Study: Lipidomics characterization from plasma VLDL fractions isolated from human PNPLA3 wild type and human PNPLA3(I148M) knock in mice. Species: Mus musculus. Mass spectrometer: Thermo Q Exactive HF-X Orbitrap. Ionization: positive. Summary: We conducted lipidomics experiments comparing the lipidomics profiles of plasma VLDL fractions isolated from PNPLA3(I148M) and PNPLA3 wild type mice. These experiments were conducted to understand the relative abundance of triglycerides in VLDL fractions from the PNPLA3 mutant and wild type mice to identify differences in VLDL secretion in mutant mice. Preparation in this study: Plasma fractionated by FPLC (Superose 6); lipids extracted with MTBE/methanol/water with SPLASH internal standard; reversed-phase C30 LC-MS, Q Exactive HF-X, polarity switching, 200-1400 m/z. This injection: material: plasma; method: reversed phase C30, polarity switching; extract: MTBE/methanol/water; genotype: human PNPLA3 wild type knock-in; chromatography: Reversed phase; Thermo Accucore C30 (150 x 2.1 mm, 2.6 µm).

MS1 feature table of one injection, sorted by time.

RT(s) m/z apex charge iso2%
1324 313.162 1.7e5 - -
1324 323.145 1.6e5 - -
1324 747.524 5.4e5 - -
1324 942.849 2.8e5 - -
1324 259.140 2.3e5 - -
1324 381.352 2.0e5 - -
1324 1027.907 1.7e5 - -
1324 249.156 1.4e5 - -
1325 241.129 2.2e5 - -
1325 233.079 2.1e5 - -
1325 270.143 1.8e5 - -
1325 323.183 1.7e5 - -
1325 341.157 1.6e5 - -
1326 310.235 5.7e5 - -
1326 432.238 1.7e5 - -
1326 255.145 1.4e5 - -
1327 989.866 2.2e5 - -
1327 297.167 1.6e5 - -
1328 935.804 3.3e5 - -
1328 308.243 2.2e5 - -
1328 551.241 2.1e5 - -
1328 739.704 1.6e5 - -
1328 339.178 1.4e5 - -
1329 279.144 2.2e5 - -
1329 430.364 2.1e5 - -
1329 765.720 1.8e5 - -
1329 769.693 1.6e5 - -
1329 343.224 1.5e5 - -
1330 371.277 7.6e5 1 -
1330 355.282 7.6e5 1 -
1330 215.079 4.1e5 - -
1330 328.254 4.0e5 - -
1330 1007.866 2.8e5 - -
1330 752.521 2.7e5 - -
1330 283.225 2.6e5 - -
1330 443.334 2.6e5 - -
1330 875.755 2.5e5 - -
1330 315.178 2.3e5 - -
1330 915.779 2.3e5 - -
1330 269.161 2.3e5 - -
1330 766.718 1.9e5 - -
1330 227.187 1.9e5 - -
1330 345.188 1.8e5 - -
1330 230.124 1.8e5 - -
1330 210.085 1.8e5 - -
1330 408.332 1.8e5 - -
1330 340.332 1.8e5 - -
1330 740.703 1.7e5 - -
1330 990.869 1.6e5 - -
1330 329.194 1.5e5 - -
1331 721.586 7.7e5 1 -
1331 679.576 5.9e5 - -
1331 374.303 4.0e5 - -
1331 392.314 3.7e5 - -
1331 399.308 3.6e5 - -
1331 982.877 3.5e5 - -
1331 215.125 3.4e5 - -
1331 759.673 3.0e5 - -
1331 785.690 3.0e5 - -
1331 443.183 2.5e5 - -
1331 981.862 2.4e5 - -
1331 226.099 2.3e5 - -
1331 725.689 2.3e5 - -
1331 600.469 2.0e5 - -
1331 444.324 2.0e5 - -
1331 241.096 1.8e5 - -
1331 320.256 1.7e5 - -
1331 255.218 1.7e5 - -
1331 453.398 1.6e5 - -
1331 837.592 1.4e5 - -
1332 857.758 7.8e5 1 45
1332 376.319 4.6e5 - -
1332 760.666 4.5e5 1 -
1332 923.841 4.2e5 1 -
1332 517.257 3.9e5 1 -
1332 350.267 3.7e5 - -
1332 227.100 3.1e5 - -
1332 685.436 3.1e5 - -
1332 341.266 2.9e5 - -
1332 213.110 2.8e5 - -
1332 390.298 2.2e5 - -
1332 243.156 1.8e5 - -
1332 770.692 1.8e5 - -
1332 483.272 1.8e5 - -
1332 751.633 1.7e5 - -
1332 204.160 1.6e5 - -
1332 251.125 1.6e5 - -
1332 549.538 1.5e5 - -
1332 1006.861 7.8e5 - -
1332 261.110 5.1e5 - -
1332 305.247 3.6e5 - -
1332 299.110 3.1e5 - -
1332 229.200 2.9e5 - -
1332 266.173 2.6e5 - -
1332 415.303 2.5e5 - -
1332 293.270 2.3e5 - -
1332 437.194 2.0e5 - -
1332 232.155 2.0e5 - -
1332 311.256 1.9e5 - -
1332 409.198 1.7e5 - -
1332 265.127 1.6e5 - -
1332 213.171 1.5e5 - -
1332 287.147 1.4e5 - -
1333 413.266 4.2e5 - -
1333 406.329 3.7e5 1 -
1333 207.085 3.0e5 - -
1333 739.573 2.6e5 - -
1333 680.579 2.3e5 - -
1333 457.277 2.0e5 - -
1333 406.293 1.9e5 - -
1333 294.939 1.7e5 - -
1333 1071.062 1.6e5 - -
1333 496.385 1.5e5 - -
1333 675.609 1.4e5 - -
1333 257.114 1.4e5 - -
1334 962.855 3.4e5 1 -
1334 365.136 2.3e5 - -
1334 913.840 2.3e5 - -
1334 212.176 1.6e5 - -
1334 263.082 1.5e5 - -
1334 240.146 1.5e5 - -
1334 421.365 1.4e5 - -
1335 337.105 3.8e5 - -
1335 215.175 1.5e5 - -
1336 1071.939 1.8e5 - -
1336 726.612 1.7e5 - -
1337 918.850 6.5e5 1 -
1339 244.191 8.0e5 - -
1339 288.253 2.2e5 - -
1339 208.170 1.9e5 - -
1339 494.477 1.8e5 - -
1339 268.110 5.9e5 - -
1339 886.823 5.3e5 1 -
1339 227.175 4.6e5 - -
1339 329.245 3.2e5 - -
1339 450.337 2.9e5 - -
1339 658.511 2.4e5 - -
1339 353.324 2.2e5 - -
1339 306.300 2.1e5 - -
1339 730.658 1.9e5 - -
1339 221.176 1.6e5 - -
1339 311.183 1.5e5 - -
1340 217.195 8.1e5 - -
1340 649.593 7.9e5 1 -
1340 386.378 7.1e5 1 -
1340 205.195 6.7e5 - -
1340 293.233 6.5e5 - -
1340 419.316 5.7e5 - -
1340 221.226 4.9e5 - -
1340 265.091 4.4e5 - -
1340 224.176 4.3e5 - -
1340 723.511 4.1e5 - -
1340 360.181 3.5e5 - -
1340 563.536 3.3e5 - -
1340 939.854 3.3e5 - -
1340 505.509 3.0e5 - -
1340 673.697 2.8e5 - -
1340 283.187 2.7e5 - -
1340 722.645 2.7e5 - -
1340 509.475 2.5e5 - -
1340 638.628 2.5e5 - -
1340 432.281 2.4e5 - -
1340 561.572 2.3e5 - -
1340 475.394 2.3e5 - -
1340 207.149 2.1e5 - -
1340 745.756 2.1e5 - -
1340 438.336 2.0e5 - -
1340 355.368 1.9e5 - -
1340 279.158 1.9e5 - -
1341 201.164 8.1e5 - -
1341 261.258 6.6e5 - -
1341 245.226 6.2e5 - -
1341 439.383 5.6e5 1 -
1341 336.326 5.4e5 - -
1341 235.242 4.9e5 - -
1341 327.304 4.6e5 - -
1341 425.366 3.9e5 - -
1341 687.548 3.9e5 - -
1341 207.211 3.7e5 - -
1341 248.245 3.7e5 - -
1341 299.273 3.3e5 - -
1341 285.257 3.1e5 - -
1341 313.996 3.1e5 - -
1341 714.659 3.0e5 - -
1341 453.325 2.5e5 - -
1341 452.358 2.4e5 - -
1341 248.187 2.3e5 - -
1341 400.321 2.3e5 - -
1341 537.505 2.2e5 - -
1341 267.098 2.2e5 - -
1341 339.178 1.8e5 - -
1342 313.289 6.3e5 - -
1342 300.202 4.1e5 - -
1342 224.829 3.7e5 - -
1342 986.929 3.4e5 1 -
1342 310.310 2.6e5 - -
1342 408.332 2.3e5 - -
1342 739.599 1.5e5 - -
1343 377.326 7.5e5 - -
1343 683.658 5.9e5 - -
